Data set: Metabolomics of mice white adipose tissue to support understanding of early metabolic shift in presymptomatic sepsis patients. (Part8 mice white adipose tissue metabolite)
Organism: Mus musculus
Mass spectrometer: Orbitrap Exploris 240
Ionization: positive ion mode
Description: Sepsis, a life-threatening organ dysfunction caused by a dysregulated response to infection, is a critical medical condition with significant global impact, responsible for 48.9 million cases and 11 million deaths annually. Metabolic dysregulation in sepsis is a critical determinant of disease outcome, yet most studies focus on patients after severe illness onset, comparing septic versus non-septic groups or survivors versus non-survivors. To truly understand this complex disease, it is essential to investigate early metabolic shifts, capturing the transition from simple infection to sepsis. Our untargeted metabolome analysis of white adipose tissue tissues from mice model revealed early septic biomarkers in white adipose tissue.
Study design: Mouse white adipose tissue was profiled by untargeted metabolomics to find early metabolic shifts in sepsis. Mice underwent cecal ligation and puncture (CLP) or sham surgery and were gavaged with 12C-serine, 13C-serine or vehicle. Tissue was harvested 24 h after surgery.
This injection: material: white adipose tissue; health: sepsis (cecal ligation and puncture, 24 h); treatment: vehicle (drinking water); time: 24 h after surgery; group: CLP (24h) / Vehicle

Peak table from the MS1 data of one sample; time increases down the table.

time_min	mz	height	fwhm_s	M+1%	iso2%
7.71	88.968	2.2e5	20	-	-
7.71	353.266	2.0e5	7	-	-
7.72	257.115	7.2e5	3	-	-
7.72	273.110	4.8e5	3	-	-
7.72	198.185	4.3e5	3	-	-
7.72	235.169	3.1e5	16	-	-
7.72	183.138	2.7e5	7	-	-
7.72	381.298	2.1e5	8	-	-
7.72	167.091	2.0e5	6	-	-
7.73	221.117	6.6e5	3	-	-
7.73	339.054	5.4e5	4	-	-
7.73	200.165	4.8e5	3	-	-
7.73	267.195	4.8e5	5	-	-
7.74	192.138	5.2e5	3	-	-
7.75	348.202	7.9e5	3	-	-
7.75	203.086	4.8e5	8	-	-
7.75	199.180	4.4e5	5	-	-
7.75	129.091	3.1e5	3	-	-
7.75	141.091	2.0e5	19	-	-
7.76	227.212	7.6e5	3	-	-
7.76	95.085	6.9e5	5	-	-
7.76	821.438	6.1e5	3	-	-
7.76	97.101	4.9e5	5	-	-
7.76	133.101	4.2e5	4	-	-
7.76	90.977	4.1e5	89	-	-
7.76	210.185	4.0e5	3	-	-
7.76	119.086	3.3e5	7	-	-
7.76	115.075	3.2e5	5	-	-
7.76	246.222	3.1e5	5	-	-
7.76	139.112	2.9e5	18	-	-
7.76	151.148	2.7e5	5	-	-
7.76	245.100	2.1e5	67	-	-
7.76	97.065	2.1e5	10	-	-
7.77	821.361	8.4e5	3	-	-
7.77	763.052	6.3e5	3	-	-
7.77	821.592	6.1e5	5	-	-
7.77	889.976	6.1e5	2	-	-
7.77	821.748	5.9e5	5	-	-
7.77	821.513	5.9e5	4	-	-
7.77	762.837	5.3e5	3	-	-
7.77	821.668	5.2e5	5	-	-
7.77	658.287	3.6e5	3	-	-
7.77	127.112	3.5e5	5	-	-
7.79	255.159	7.1e5	3	-	-
7.79	335.222	6.4e5	3	-	-
7.79	241.178	5.3e5	3	-	-
7.79	762.980	4.9e5	4	-	-
7.79	264.873	2.6e5	82	-	-
7.79	85.065	2.1e5	24	-	-
7.80	798.496	6.3e5	4	-	-
7.80	798.421	6.2e5	2	-	-
7.80	763.122	5.0e5	5	-	-
7.80	195.138	4.8e5	5	-	-
7.80	617.356	3.7e5	3	-	-
7.81	217.143	2.7e5	5	-	-
7.81	255.195	2.7e5	10	-	-
7.81	859.918	2.2e5	5	-	-
7.82	219.138	8.0e5	4	-	-
7.82	346.222	7.9e5	3	-	-
7.82	289.141	7.6e5	7	-	-
7.82	191.164	5.4e5	3	-	-
7.82	250.152	5.1e5	7	-	-
7.82	259.130	5.0e5	3	-	-
7.82	175.112	4.3e5	8	-	-
7.82	236.136	3.6e5	9	-	-
7.82	798.640	2.7e5	6	-	-
7.82	344.228	1.6e5	59	-	-
7.83	264.055	5.9e5	3	-	-
7.83	265.053	4.8e5	3	-	-
7.83	215.164	4.6e5	7	-	-
7.83	304.894	3.9e5	86	-	-
7.83	859.990	3.8e5	3	-	-
7.83	798.567	3.7e5	7	-	-
7.83	217.122	3.6e5	4	-	-
7.83	133.086	1.4e5	59	-	-
7.84	170.154	7.4e5	4	-	-
7.84	240.196	6.0e5	3	-	-
7.84	241.141	5.2e5	3	-	-
7.84	201.149	4.5e5	3	-	-
7.84	183.138	3.6e5	7	-	-
7.84	194.115	2.3e5	58	-	-
7.84	211.133	1.8e5	23	-	-
7.85	237.157	6.5e5	3	-	-
7.85	308.170	6.2e5	4	-	-
7.85	353.232	4.2e5	9	-	-
7.85	100.076	3.3e5	4	-	-
7.85	167.143	1.3e5	5	-	-
7.85	99.080	1.2e5	44	-	-
7.86	317.243	6.8e5	3	-	-
7.86	81.070	5.4e5	4	-	-
7.86	237.147	4.0e5	9	-	-
7.86	102.091	3.2e5	4	-	-
7.86	137.132	2.7e5	3	-	-
7.86	99.044	2.3e5	8	-	-
7.86	193.122	1.2e5	13	-	-
7.87	211.144	1.8e5	3	-	-
7.87	281.174	1.8e5	16	-	-
7.87	200.164	1.7e5	5	-	-
7.87	425.311	1.4e5	3	-	-
7.88	348.990	6.4e5	3	-	-
